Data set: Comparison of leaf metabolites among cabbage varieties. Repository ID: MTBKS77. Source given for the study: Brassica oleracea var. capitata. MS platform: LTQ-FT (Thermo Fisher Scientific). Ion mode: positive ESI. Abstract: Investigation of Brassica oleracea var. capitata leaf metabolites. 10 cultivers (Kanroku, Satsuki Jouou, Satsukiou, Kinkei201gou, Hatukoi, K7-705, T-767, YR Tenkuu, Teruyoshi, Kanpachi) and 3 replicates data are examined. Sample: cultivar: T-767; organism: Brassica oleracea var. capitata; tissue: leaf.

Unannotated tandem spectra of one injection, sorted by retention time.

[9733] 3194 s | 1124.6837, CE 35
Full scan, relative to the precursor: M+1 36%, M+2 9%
-----
1066.640 | 100
1065.678 | 69
1106.658 | 28
1105.631 | 15
995.584 | 7
994.631 | 5
1096.668 | 4
1038.648 | 4
1095.629 | 3
1067.577 | 2
1037.593 | 2
-----

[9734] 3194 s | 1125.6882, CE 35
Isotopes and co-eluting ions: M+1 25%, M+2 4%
-----
1066.602 | 100
1067.637 | 59
1106.667 | 23
1107.667 | 16
995.603 | 6
996.630 | 4
1096.755 | 4
1039.653 | 3
1038.757 | 3
1097.696 | 2
-----

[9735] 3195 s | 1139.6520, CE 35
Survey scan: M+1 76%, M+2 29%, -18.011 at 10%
-----
1081.582 | 100
1121.583 | 43
1080.942 | 11
1010.626 | 4
1053.569 | 3
1111.650 | 2
1082.471 | 2
-----

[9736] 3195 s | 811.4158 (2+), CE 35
-----
736.757 | 100
680.222 | 45
737.474 | 29
788.428 | 19
1165.502 | 14
722.896 | 14
1164.564 | 9
666.533 | 9
681.072 | 9
793.726 | 9
1222.513 | 8
1066.565 | 6
1166.524 | 5
1221.500 | 5
994.465 | 4
665.838 | 4
1065.449 | 4
995.533 | 4
728.514 | 3
727.812 | 3
801.851 | 3
538.292 | 3
-----

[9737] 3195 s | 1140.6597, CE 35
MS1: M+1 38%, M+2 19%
-----
1082.618 | 100
1081.630 | 76
1122.596 | 45
1121.642 | 28
1010.543 | 4
1011.620 | 3
1054.626 | 3
1112.652 | 3
1111.612 | 2
-----

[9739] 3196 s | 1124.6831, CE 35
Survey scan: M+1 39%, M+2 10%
-----
1066.588 | 100
1065.629 | 48
1106.633 | 25
1105.669 | 11
995.604 | 6
1038.614 | 4
1096.610 | 4
994.584 | 4
1067.515 | 2
-----

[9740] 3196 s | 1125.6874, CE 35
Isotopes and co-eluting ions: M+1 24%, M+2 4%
-----
1067.624 | 100
1066.589 | 42
1107.673 | 29
1106.658 | 7
996.521 | 6
995.497 | 4
1039.665 | 4
1097.684 | 3
-----

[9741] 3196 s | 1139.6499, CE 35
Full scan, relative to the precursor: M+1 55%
-----
1081.571 | 100
1121.610 | 38
1010.515 | 4
1053.626 | 3
1111.562 | 3
-----

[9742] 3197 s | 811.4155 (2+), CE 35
-----
736.640 | 100
680.150 | 61
737.502 | 27
788.156 | 17
1164.533 | 14
1165.522 | 14
681.046 | 12
793.362 | 11
722.469 | 10
666.429 | 8
1066.455 | 8
1222.545 | 7
801.685 | 7
665.807 | 6
1065.582 | 6
788.975 | 6
723.187 | 6
794.225 | 6
727.727 | 5
994.460 | 5
1221.596 | 5
1166.513 | 5
-----

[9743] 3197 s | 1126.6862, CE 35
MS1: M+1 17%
-----
1067.688 | 100
1068.641 | 97
1107.662 | 26
1108.630 | 26
1066.796 | 18
996.614 | 8
997.586 | 6
1097.694 | 4
1098.706 | 4
1039.630 | 4
1040.655 | 3
865.541 | 3
-----

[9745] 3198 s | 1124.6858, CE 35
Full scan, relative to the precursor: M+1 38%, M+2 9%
-----
1066.616 | 100
1065.596 | 75
1106.605 | 24
1105.658 | 15
995.669 | 8
994.617 | 6
1038.683 | 4
1096.633 | 4
1037.594 | 4
1095.688 | 2
863.407 | 2
1067.587 | 2
1062.601 | 2
-----

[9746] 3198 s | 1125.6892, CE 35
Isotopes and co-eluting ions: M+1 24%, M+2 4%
-----
1066.664 | 100
1067.627 | 81
1106.661 | 25
1107.661 | 21
1065.960 | 15
995.661 | 7
996.613 | 5
1038.757 | 3
1096.723 | 3
1097.784 | 3
864.571 | 3
1039.681 | 2
-----

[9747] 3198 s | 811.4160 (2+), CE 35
-----
736.703 | 100
680.532 | 44
737.462 | 31
722.924 | 19
679.848 | 18
1165.560 | 16
788.459 | 15
1164.575 | 13
666.127 | 12
1222.640 | 8
794.048 | 8
1066.521 | 8
727.880 | 7
789.200 | 6
1221.655 | 6
793.296 | 6
1166.608 | 6
1065.521 | 6
787.838 | 5
995.523 | 4
801.951 | 4
666.881 | 3
-----

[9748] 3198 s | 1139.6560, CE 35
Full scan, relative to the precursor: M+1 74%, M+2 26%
-----
1081.526 | 100
1121.539 | 37
1010.573 | 4
1053.639 | 3
1111.512 | 3
-----

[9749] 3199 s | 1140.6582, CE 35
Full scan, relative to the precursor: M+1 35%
-----
1081.604 | 100
1082.635 | 97
1122.647 | 40
1121.708 | 38
1010.579 | 5
1112.765 | 3
1011.623 | 3
1111.672 | 3
1053.593 | 3
1054.762 | 2
-----

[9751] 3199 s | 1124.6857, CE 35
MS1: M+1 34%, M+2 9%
-----
1066.620 | 100
1065.646 | 71
1106.640 | 25
1105.643 | 17
995.568 | 7
994.563 | 5
1096.667 | 3
1038.662 | 3
1095.566 | 3
1037.678 | 2
-----

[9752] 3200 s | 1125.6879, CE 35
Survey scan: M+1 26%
-----
1067.651 | 100
1066.858 | 76
1107.693 | 30
1106.740 | 15
1066.087 | 14
996.678 | 9
995.585 | 6
1097.672 | 4
1039.611 | 3
865.530 | 3
1096.781 | 2
950.596 | 2
-----

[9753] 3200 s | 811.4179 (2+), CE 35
-----
737.093 | 100
680.141 | 52
736.383 | 38
788.442 | 21
680.975 | 16
666.158 | 16
1164.572 | 16
1165.576 | 15
722.685 | 11
794.067 | 9
1065.507 | 8
1222.567 | 8
793.221 | 8
727.898 | 7
1066.557 | 6
1166.573 | 6
801.794 | 5
1221.614 | 4
723.547 | 4
995.348 | 3
308.290 | 3
994.478 | 3
-----

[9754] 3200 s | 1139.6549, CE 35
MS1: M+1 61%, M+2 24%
-----
1081.526 | 100
1121.590 | 41
1010.648 | 5
1082.646 | 4
1111.524 | 3
1053.579 | 3
1122.685 | 2
-----

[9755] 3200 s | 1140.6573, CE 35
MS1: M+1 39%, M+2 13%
-----
1082.590 | 100
1081.596 | 74
1122.619 | 40
1121.649 | 24
1011.503 | 3
1010.616 | 3
1054.714 | 3
1053.670 | 2
1112.566 | 2
-----

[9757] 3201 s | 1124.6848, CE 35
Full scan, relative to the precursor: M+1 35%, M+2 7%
-----
1066.639 | 100
1065.659 | 41
1106.694 | 20
1105.814 | 12
995.604 | 6
994.698 | 4
1038.680 | 4
1096.662 | 3
864.435 | 2
-----

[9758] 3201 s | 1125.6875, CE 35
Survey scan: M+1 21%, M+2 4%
-----
1067.672 | 100
1066.851 | 61
1107.720 | 28
1106.841 | 12
996.602 | 8
1065.901 | 6
1039.714 | 4
995.544 | 4
1097.758 | 4
1096.784 | 3
865.499 | 2
1068.603 | 2
-----

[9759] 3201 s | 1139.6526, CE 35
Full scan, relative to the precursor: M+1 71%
-----
1081.517 | 100
1121.560 | 37
1010.619 | 3
1053.587 | 3
-----

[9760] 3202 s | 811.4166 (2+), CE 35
-----
736.625 | 100
680.489 | 33
679.805 | 25
737.466 | 20
788.112 | 19
1164.551 | 16
666.083 | 14
1165.522 | 11
723.229 | 9
793.609 | 9
1065.414 | 6
801.680 | 6
1066.479 | 6
788.976 | 6
722.353 | 6
1221.512 | 5
1166.620 | 4
1222.594 | 4
994.500 | 4
727.692 | 4
308.291 | 3
681.398 | 3
-----

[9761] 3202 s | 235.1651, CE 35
-----
86.110 | 100
118.106 | 14
-----

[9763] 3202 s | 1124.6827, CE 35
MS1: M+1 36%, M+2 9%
-----
1066.664 | 100
1065.769 | 36
1106.641 | 26
995.646 | 9
1105.750 | 8
1038.651 | 4
1096.638 | 4
864.478 | 2
994.526 | 2
1067.636 | 2
-----

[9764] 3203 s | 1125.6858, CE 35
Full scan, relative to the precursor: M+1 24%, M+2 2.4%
-----
1067.652 | 100
1066.659 | 69
1107.671 | 25
1106.700 | 15
996.635 | 7
995.717 | 5
1097.727 | 4
1039.558 | 4
1096.624 | 2
1038.631 | 2
-----

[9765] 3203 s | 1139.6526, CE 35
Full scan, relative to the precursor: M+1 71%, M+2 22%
-----
1081.613 | 100
1121.661 | 34
1010.577 | 4
1121.045 | 3
1082.527 | 3
1053.621 | 3
1111.657 | 3
-----

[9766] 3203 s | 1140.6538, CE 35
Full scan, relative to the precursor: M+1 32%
-----
1082.599 | 100
1081.582 | 70
1122.609 | 43
1121.639 | 26
1011.523 | 4
1010.534 | 3
1054.625 | 3
1112.627 | 3
1111.530 | 2
-----

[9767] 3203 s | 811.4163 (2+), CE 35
-----
736.977 | 100
680.105 | 67
736.286 | 46
788.242 | 21
1164.522 | 18
1165.514 | 16
666.081 | 15
680.992 | 12
722.662 | 11
1065.476 | 10
1222.575 | 9
801.920 | 8
794.143 | 7
793.456 | 7
1066.477 | 6
789.083 | 6
1221.555 | 5
995.630 | 5
737.979 | 5
728.129 | 4
1166.538 | 4
723.607 | 4
-----
